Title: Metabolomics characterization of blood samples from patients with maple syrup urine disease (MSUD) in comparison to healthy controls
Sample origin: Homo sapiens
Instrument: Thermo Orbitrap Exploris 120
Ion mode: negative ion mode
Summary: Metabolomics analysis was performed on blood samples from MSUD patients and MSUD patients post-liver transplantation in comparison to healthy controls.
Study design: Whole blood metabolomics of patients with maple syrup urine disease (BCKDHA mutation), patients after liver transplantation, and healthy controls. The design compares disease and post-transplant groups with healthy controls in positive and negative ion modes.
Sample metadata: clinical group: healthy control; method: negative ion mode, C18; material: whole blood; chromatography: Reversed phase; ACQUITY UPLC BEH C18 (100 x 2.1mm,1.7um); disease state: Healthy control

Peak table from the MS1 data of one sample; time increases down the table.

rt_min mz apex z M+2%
1.69 446.1600 9.1e4 - -
1.69 119.0349 7.0e4 - -
1.69 819.9116 6.2e4 - -
1.69 431.1551 5.5e4 - -
1.69 317.1144 5.4e4 - -
1.69 329.1144 5.1e4 - -
1.69 243.1714 2.2e5 - -
1.69 532.2336 2.1e5 1 -
1.69 368.1480 1.3e5 - -
1.69 447.1678 7.6e4 - -
1.69 534.2127 6.3e4 - -
1.69 562.1169 5.4e4 - -
1.70 142.9249 6.4e5 - -
1.70 175.0976 1.6e5 - -
1.70 425.2182 1.3e5 - -
1.70 442.1569 6.2e4 - -
1.70 518.1114 5.4e4 - -
1.70 523.1279 5.1e4 - -
1.70 530.2180 2.4e5 - -
1.70 153.0194 2.2e5 - -
1.70 134.0611 2.0e5 - -
1.70 224.0618 2.0e5 2 -
1.70 458.1603 1.9e5 1 -
1.70 162.9397 1.7e5 - -
1.70 456.1545 1.1e5 - -
1.70 277.9763 1.1e5 - -
1.70 214.1449 1.0e5 - -
1.70 690.2918 7.6e4 - -
1.70 172.0404 6.8e4 - -
1.70 457.1626 6.7e4 - -
1.70 190.9486 5.9e4 - -
1.71 470.1964 5.0e5 1 -
1.71 213.0152 4.1e5 - -
1.71 401.2406 1.6e5 - -
1.71 188.9516 8.6e4 - -
1.71 273.1708 7.8e4 - -
1.71 550.2441 6.9e4 - -
1.71 434.6612 6.1e4 - -
1.71 777.8822 5.4e4 - -
1.71 398.2661 5.2e4 - -
1.71 525.1435 5.1e4 - -
1.71 89.0244 4.6e5 - -
1.71 229.1445 2.9e5 - -
1.71 518.2179 2.1e5 1 -
1.71 238.0775 9.2e4 - -
1.71 838.9371 8.2e4 2 -
1.71 443.1651 7.7e4 - -
1.71 273.1344 6.0e4 - -
1.72 188.0717 1.5e5 - -
1.72 435.1675 1.4e5 - -
1.72 468.3192 8.1e4 - -
1.72 161.9433 6.0e4 - -
1.72 650.2584 5.5e4 - -
1.72 313.1195 2.2e5 1 -
1.72 255.1140 2.1e5 - -
1.72 672.2810 1.4e5 1 -
1.72 448.1571 1.3e5 2 -
1.72 423.2026 1.2e5 - -
1.72 434.1596 1.1e5 - -
1.72 526.2596 1.1e5 1 -
1.72 632.2859 1.0e5 1 -
1.72 119.0348 8.9e4 - -
1.72 284.1139 7.3e4 - -
1.72 206.9408 7.0e4 - -
1.72 301.1294 5.8e4 - -
1.72 245.0125 5.6e4 - -
1.73 583.2809 3.7e5 1 -
1.73 143.0714 1.9e5 - -
1.73 182.0095 1.6e5 - -
1.73 514.3247 1.1e5 - -
1.73 674.2970 1.1e5 1 -
1.73 149.0608 1.0e5 - -
1.73 688.2758 9.0e4 - -
1.73 299.1865 8.2e4 - -
1.73 504.2018 6.9e4 - -
1.73 283.0283 6.1e4 - -
1.73 648.2427 5.9e4 - -
1.73 115.0765 7.4e5 - -
1.73 639.3436 3.4e5 1 -
1.73 188.0066 2.2e5 - -
1.73 433.0745 1.7e5 - -
1.73 107.0503 1.6e5 - -
1.73 286.9324 1.1e5 - -
1.73 179.8827 1.1e5 - -
1.73 271.9847 9.7e4 - -
1.73 464.2071 6.7e4 - -
1.73 597.2378 5.6e4 - -
1.73 189.1132 3.2e5 1 -
1.73 207.0121 2.8e5 - -
1.73 306.0766 1.8e5 - -
1.73 239.0958 1.1e5 - -
1.73 225.1132 1.1e5 - -
1.73 185.0819 1.1e5 - -
1.73 520.2338 9.6e4 - -
1.73 611.2168 9.4e4 1 -
1.73 648.1903 9.1e4 - -
1.73 752.4270 8.2e4 - -
1.73 79.9574 7.2e4 - -
1.73 309.1014 7.2e4 - -
1.73 595.2224 6.9e4 - -
1.73 316.1668 6.3e4 - -
1.73 448.1750 5.9e4 - -
1.73 613.2326 5.1e4 - -
1.74 432.1811 3.4e5 1 -
1.74 696.3648 2.3e5 1 -
1.74 560.1013 2.0e5 - -
1.74 516.0958 1.2e5 - -
1.74 517.0931 1.2e5 1 -
1.74 482.1581 9.5e4 - -
1.74 435.6689 7.9e4 - -
1.74 492.1780 7.2e4 - -
1.74 214.0187 7.1e4 - -
1.74 301.1657 6.7e4 - -
1.74 331.1401 6.6e4 - -
1.74 303.1450 5.5e4 - -
1.74 217.1081 5.2e4 - -
1.74 105.0172 6.8e5 - -
1.74 476.2074 5.6e5 1 -
1.74 656.2860 3.0e5 1 -
1.74 159.1027 2.5e5 - -
1.74 506.2177 1.2e5 - -
1.74 241.1082 9.6e4 - -
1.74 345.1555 7.7e4 - -
1.74 627.4087 6.2e4 - -
1.74 539.2499 5.8e4 - -
1.74 449.1830 5.8e4 - -
1.74 116.0798 5.2e4 - -
1.75 212.9792 7.0e5 - -
1.75 131.9443 5.7e5 - -
1.75 164.0717 3.9e5 - -
1.75 409.2232 3.3e5 1 -
1.75 426.1620 2.1e5 - -
1.75 228.1605 2.0e5 - -
1.75 141.0921 1.9e5 - -
1.75 693.8682 1.1e5 2 -
1.75 243.1238 9.8e4 - -
1.75 431.2287 8.6e4 - -
1.75 408.2109 7.3e4 - -
1.75 604.2532 6.6e4 - -
1.75 571.1491 5.7e4 - -
1.75 271.1188 5.5e4 - -
1.75 315.1450 5.5e4 - -
1.75 113.0608 5.4e4 - -
1.75 557.1701 5.3e4 - -
1.75 516.2023 3.4e5 1 -
1.75 157.0871 3.3e5 - -
1.75 215.0020 2.1e5 - -
1.75 277.1558 1.0e5 - -
1.75 299.1501 6.4e4 - -
1.75 472.2188 6.3e4 - -
1.75 295.1224 5.5e4 - -
1.75 548.2281 5.3e4 - -
1.76 555.1541 2.9e5 1 -
1.76 658.3022 1.8e5 - -
1.76 237.0802 1.6e5 - -
1.76 507.1329 1.1e5 - -
1.76 606.2689 1.0e5 - -
1.76 155.0714 9.8e4 - -
1.76 405.1920 8.6e4 - -
1.76 341.1969 7.8e4 - -
1.76 483.2238 6.4e4 - -
1.76 153.0921 5.6e4 - -
1.76 146.0248 3.0e5 - -
1.76 201.1132 2.5e5 - -
1.76 407.2076 2.4e5 - -
1.76 239.0925 2.3e5 - -
1.76 199.0071 1.9e5 - -
1.76 427.1702 1.2e5 2 -
1.76 181.0540 1.1e5 - -
1.76 853.3310 8.7e4 - -
1.76 426.6636 8.4e4 - -
1.76 399.2025 8.4e4 - -
1.76 486.1988 8.2e4 - -
1.76 490.2229 7.5e4 - -
1.76 546.2129 7.3e4 - -
1.76 541.1749 6.4e4 - -
1.76 560.2282 6.2e4 - -
1.76 415.1975 5.3e4 - -
1.77 243.1602 5.1e5 1 -
1.77 385.2232 4.3e5 1 -
1.77 141.9286 2.0e5 - -
1.77 315.1814 1.7e5 - -
1.77 488.2069 1.5e5 1 -
1.77 509.1486 1.5e5 1 -
1.77 381.1919 1.3e5 - -
1.77 242.9969 1.3e5 - -
1.77 211.0976 1.3e5 - -
1.77 855.3834 1.0e5 1 -
1.77 481.1172 8.4e4 - -
1.77 231.1238 7.9e4 - -
1.77 253.0718 6.8e4 - -
1.77 634.2636 5.7e4 - -
1.77 499.1278 5.7e4 - -
1.77 502.1865 5.6e4 - -
1.77 135.0451 5.3e4 - -
1.77 221.0819 5.6e5 1 -
1.77 365.1970 2.8e5 - -
1.77 317.1607 6.5e4 - -
1.78 217.0176 5.9e5 - -
1.78 532.2336 3.7e5 1 -
